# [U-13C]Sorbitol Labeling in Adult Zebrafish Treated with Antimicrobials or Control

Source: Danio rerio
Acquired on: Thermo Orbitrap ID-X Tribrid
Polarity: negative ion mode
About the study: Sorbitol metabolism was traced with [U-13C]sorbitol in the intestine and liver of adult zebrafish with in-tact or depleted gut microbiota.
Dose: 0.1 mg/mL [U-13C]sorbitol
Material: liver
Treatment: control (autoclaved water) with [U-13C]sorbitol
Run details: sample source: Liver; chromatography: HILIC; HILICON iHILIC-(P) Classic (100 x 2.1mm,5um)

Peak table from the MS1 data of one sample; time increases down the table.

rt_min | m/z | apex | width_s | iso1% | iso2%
1.36 | 207.139 | 8.2e3 | 5 | - | -
1.36 | 325.165 | 7.4e3 | 13 | - | -
1.36 | 810.528 | 6.9e3 | 5 | - | -
1.36 | 784.493 | 6.8e3 | 5 | - | -
1.36 | 815.564 | 6.5e3 | 7 | - | -
1.36 | 895.533 | 5.8e3 | 4 | - | -
1.36 | 326.143 | 4.8e3 | 2 | - | -
1.36 | 903.503 | 4.2e3 | 5 | 78 | -
1.36 | 813.526 | 3.9e3 | 5 | - | -
1.36 | 901.487 | 3.8e3 | 3 | - | -
1.36 | 96.064 | 3.7e3 | 7 | - | -
1.36 | 533.312 | 3.2e3 | 3 | - | -
1.37 | 221.155 | 1.1e5 | 5 | 12 | -
1.37 | 806.498 | 1.0e5 | 5 | 56 | 14
1.37 | 220.147 | 3.8e4 | 5 | 8 | -
1.37 | 297.170 | 2.7e4 | 5 | 23 | -
1.37 | 909.549 | 2.6e4 | 5 | 73 | -
1.37 | 907.534 | 2.3e4 | 5 | 59 | -
1.37 | 792.576 | 2.3e4 | 7 | 44 | -
1.37 | 587.359 | 1.7e4 | 4 | 41 | -
1.37 | 193.159 | 1.5e4 | 4 | - | -
1.37 | 73.295 | 1.1e4 | 5 | - | -
1.37 | 777.527 | 1.1e4 | 6 | 39 | -
1.37 | 269.139 | 8.4e3 | 9 | - | -
1.37 | 740.523 | 7.6e3 | 6 | 35 | -
1.37 | 367.234 | 7.2e3 | 6 | - | -
1.37 | 848.545 | 7.1e3 | 6 | 65 | -
1.37 | 241.181 | 5.7e3 | 6 | - | -
1.37 | 899.566 | 4.4e3 | 4 | 64 | -
1.37 | 848.630 | 4.0e3 | 7 | - | -
1.37 | 805.557 | 3.5e3 | 5 | - | -
1.37 | 812.581 | 3.2e3 | 2 | - | -
1.38 | 879.503 | 3.2e4 | 5 | 54 | -
1.38 | 716.524 | 1.9e4 | 5 | - | -
1.38 | 832.513 | 1.5e4 | 6 | - | -
1.38 | 871.534 | 1.1e4 | 5 | 81 | 17
1.38 | 761.496 | 7.8e3 | 5 | - | -
1.38 | 821.517 | 7.3e3 | 5 | - | -
1.38 | 897.549 | 5.5e3 | 6 | 60 | -
1.38 | 389.163 | 4.4e3 | 6 | - | -
1.38 | 224.165 | 4.4e3 | 6 | - | -
1.39 | 855.503 | 6.2e4 | 5 | 48 | -
1.39 | 857.518 | 6.0e4 | 5 | 44 | -
1.39 | 859.533 | 3.3e4 | 5 | 55 | -
1.39 | 833.518 | 2.4e4 | 5 | - | -
1.39 | 861.549 | 1.8e4 | 5 | - | -
1.39 | 318.228 | 1.2e4 | 4 | - | -
1.39 | 869.518 | 1.2e4 | 5 | - | -
1.39 | 913.577 | 6.7e3 | 6 | - | -
1.39 | 271.228 | 5.0e3 | 4 | - | -
1.39 | 805.580 | 4.5e3 | 7 | - | -
1.39 | 527.305 | 4.3e3 | 3 | - | -
1.39 | 853.487 | 3.9e3 | 4 | - | -
1.39 | 811.533 | 3.6e3 | 7 | - | -
1.39 | 927.503 | 3.6e3 | 3 | - | -
1.40 | 286.202 | 2.8e4 | 4 | 18 | -
1.40 | 814.561 | 1.3e4 | 8 | - | -
1.40 | 714.508 | 8.1e3 | 5 | 37 | -
1.40 | 744.555 | 8.1e3 | 5 | - | -
1.40 | 483.273 | 6.4e3 | 4 | - | -
1.40 | 831.503 | 5.1e3 | 5 | - | -
1.40 | 323.171 | 4.0e3 | 6 | - | -
1.40 | 300.127 | 4.0e3 | 2 | - | -
1.40 | 831.595 | 3.6e3 | 7 | - | -
1.40 | 778.561 | 3.6e3 | 8 | - | -
1.40 | 794.582 | 3.4e3 | 8 | - | -
1.40 | 226.181 | 3.3e3 | 3 | - | -
1.40 | 227.165 | 7.4e3 | 9 | - | -
1.40 | 375.179 | 5.3e3 | 6 | - | -
1.40 | 272.186 | 3.6e3 | 6 | - | -
1.41 | 211.170 | 3.5e3 | 6 | - | -
1.42 | 513.289 | 9.3e3 | 9 | 42 | -
1.42 | 274.112 | 3.7e3 | 6 | - | -
1.42 | 370.169 | 3.4e3 | 4 | - | -
1.43 | 213.149 | 1.9e4 | 6 | 15 | -
1.43 | 344.182 | 4.8e3 | 7 | - | -
1.43 | 258.171 | 4.5e3 | 6 | - | -
1.43 | 404.204 | 3.8e3 | 4 | - | -
1.44 | 228.070 | 1.5e4 | 6 | - | -
1.44 | 243.196 | 4.8e3 | 7 | - | -
1.44 | 244.137 | 4.0e3 | 7 | - | -
1.45 | 155.002 | 1.1e5 | 5 | - | -
1.45 | 761.582 | 2.7e4 | 5 | 42 | 13
1.45 | 438.188 | 5.5e3 | 5 | - | -
1.45 | 499.274 | 6.9e3 | 5 | - | -
1.46 | 251.150 | 2.4e4 | 4 | - | -
1.46 | 501.289 | 8.2e3 | 4 | - | -
1.46 | 274.202 | 6.3e3 | 5 | - | -
1.46 | 112.052 | 4.9e3 | 4 | - | -
1.46 | 376.143 | 4.4e3 | 4 | - | -
1.46 | 119.032 | 4.2e3 | 3 | - | -
1.47 | 253.144 | 1.6e4 | 5 | - | -
1.47 | 481.236 | 9.8e3 | 4 | 26 | -
1.47 | 229.180 | 9.4e3 | 4 | - | -
1.48 | 199.134 | 3.2e4 | 4 | - | -
1.48 | 191.107 | 8.6e3 | 4 | - | -
1.48 | 116.929 | 3.3e3 | 2 | - | -
1.49 | 215.165 | 1.6e4 | 3 | - | -
1.49 | 169.123 | 1.1e4 | 4 | - | -
1.49 | 197.154 | 1.1e4 | 2 | - | -
1.49 | 255.160 | 9.3e3 | 6 | - | -
1.49 | 257.176 | 8.3e3 | 3 | - | -
1.49 | 259.155 | 7.9e3 | 5 | - | -
1.49 | 247.118 | 6.2e3 | 8 | - | -
1.49 | 303.181 | 6.0e3 | 3 | - | -
1.49 | 344.154 | 5.4e3 | 2 | - | -
1.49 | 319.176 | 5.4e3 | 5 | - | -
1.49 | 300.254 | 5.3e3 | 3 | - | -
1.49 | 384.148 | 5.0e3 | 2 | - | -
1.49 | 543.299 | 3.6e3 | 4 | - | -
1.50 | 185.118 | 9.9e4 | 3 | 8 | -
1.50 | 356.171 | 5.5e4 | 4 | 19 | -
1.50 | 201.113 | 4.8e4 | 4 | 11 | -
1.50 | 597.304 | 3.9e4 | 2 | 28 | -
1.50 | 600.330 | 3.2e4 | 4 | 35 | -
1.50 | 329.152 | 2.4e4 | 4 | 15 | 32
1.50 | 517.284 | 2.0e4 | 3 | 27 | -
1.50 | 532.322 | 1.9e4 | 2 | - | -
1.50 | 545.315 | 1.8e4 | 2 | 34 | -
1.50 | 248.096 | 1.7e4 | 3 | - | -
1.50 | 197.118 | 1.6e4 | 3 | - | -
1.50 | 628.362 | 1.5e4 | 3 | 50 | -
1.50 | 566.346 | 1.5e4 | 3 | - | -
1.50 | 202.079 | 1.4e4 | 6 | - | -
1.50 | 215.128 | 1.4e4 | 9 | - | -
1.50 | 604.362 | 1.3e4 | 3 | 36 | -
1.50 | 606.378 | 1.2e4 | 3 | 45 | -
1.50 | 571.289 | 1.2e4 | 3 | - | -
1.50 | 568.268 | 1.2e4 | 3 | 57 | -
1.50 | 155.108 | 1.1e4 | 3 | - | -
1.50 | 213.015 | 1.1e4 | 3 | - | -
1.50 | 436.283 | 1.1e4 | 2 | - | -
1.50 | 243.123 | 1.0e4 | 4 | - | -
1.50 | 285.126 | 9.9e3 | 3 | - | -
1.50 | 229.108 | 9.3e3 | 3 | - | -
1.50 | 602.346 | 8.6e3 | 2 | - | -
1.50 | 506.324 | 8.5e3 | 3 | - | -
1.50 | 217.144 | 8.2e3 | 6 | - | -
1.50 | 273.134 | 7.9e3 | 4 | - | -
1.50 | 181.087 | 6.9e3 | 4 | - | -
1.50 | 494.325 | 6.9e3 | 2 | - | -
1.50 | 230.140 | 6.6e3 | 3 | - | -
1.50 | 133.077 | 6.5e3 | 2 | - | -
1.50 | 295.155 | 6.1e3 | 4 | - | -
1.50 | 329.190 | 6.0e3 | 3 | - | -
1.50 | 502.293 | 5.8e3 | 4 | - | -
1.50 | 345.192 | 5.7e3 | 4 | - | -
1.50 | 248.080 | 5.6e3 | 4 | - | -
1.50 | 311.186 | 5.5e3 | 3 | - | -
1.50 | 271.155 | 5.2e3 | 3 | - | -
1.50 | 596.393 | 5.2e3 | 2 | - | -
1.50 | 648.389 | 4.9e3 | 4 | - | -
1.50 | 222.080 | 4.4e3 | 2 | - | -
1.50 | 327.181 | 4.2e3 | 4 | - | -
1.50 | 301.165 | 4.0e3 | 6 | - | -
1.50 | 407.169 | 3.9e3 | 10 | - | -
1.50 | 193.090 | 3.9e3 | 2 | - | -
1.50 | 290.106 | 3.9e3 | 3 | - | -
1.50 | 125.097 | 3.5e3 | 5 | - | -
1.50 | 138.587 | 3.4e3 | 2 | - | -
1.50 | 281.176 | 3.2e3 | 4 | - | -
1.50 | 498.290 | 1.1e5 | 3 | 32 | 5
1.50 | 524.278 | 9.9e4 | 3 | 26 | -
1.50 | 145.087 | 9.9e4 | 4 | 6 | -
1.50 | 529.284 | 8.3e4 | 3 | 33 | -
1.50 | 242.176 | 8.1e4 | 3 | 12 | -
1.50 | 183.102 | 5.9e4 | 3 | 9 | -
1.50 | 478.294 | 4.8e4 | 3 | 33 | -
1.50 | 129.092 | 4.5e4 | 2 | - | -
1.50 | 552.331 | 4.3e4 | 3 | 25 | -
1.50 | 163.076 | 3.7e4 | 3 | 10 | -
1.50 | 220.065 | 3.5e4 | 2 | - | -
1.50 | 169.087 | 3.5e4 | 3 | - | -
1.50 | 568.362 | 3.5e4 | 3 | 25 | -
1.50 | 599.320 | 3.2e4 | 3 | - | -
1.50 | 476.278 | 3.0e4 | 3 | 31 | -
1.50 | 547.295 | 2.7e4 | 2 | 39 | -
1.50 | 199.097 | 2.7e4 | 3 | 13 | -
1.50 | 540.330 | 2.5e4 | 3 | 32 | -
1.50 | 115.076 | 2.4e4 | 3 | - | -
1.50 | 211.097 | 2.2e4 | 3 | - | -
1.50 | 498.262 | 2.1e4 | 3 | - | -
1.50 | 576.330 | 1.9e4 | 3 | - | -
1.50 | 524.300 | 1.8e4 | 2 | 23 | -
1.50 | 214.144 | 1.7e4 | 3 | - | -
1.50 | 617.273 | 1.6e4 | 3 | 34 | -
1.50 | 132.827 | 1.6e4 | 3 | - | -
1.50 | 132.825 | 1.6e4 | 3 | - | -
1.50 | 619.289 | 1.5e4 | 3 | 28 | -
1.50 | 229.144 | 1.2e4 | 5 | - | -
1.50 | 228.160 | 1.2e4 | 4 | - | -
1.50 | 201.149 | 1.2e4 | 3 | - | -
1.50 | 532.279 | 1.2e4 | 4 | - | -
1.50 | 483.116 | 1.2e4 | 4 | - | -
1.50 | 149.061 | 1.2e4 | 3 | - | -
1.50 | 608.393 | 1.1e4 | 3 | - | -
1.50 | 545.279 | 1.1e4 | 3 | - | -
1.50 | 217.108 | 1.1e4 | 4 | - | -
1.50 | 231.123 | 1.1e4 | 4 | - | -
1.50 | 168.103 | 1.0e4 | 3 | - | -
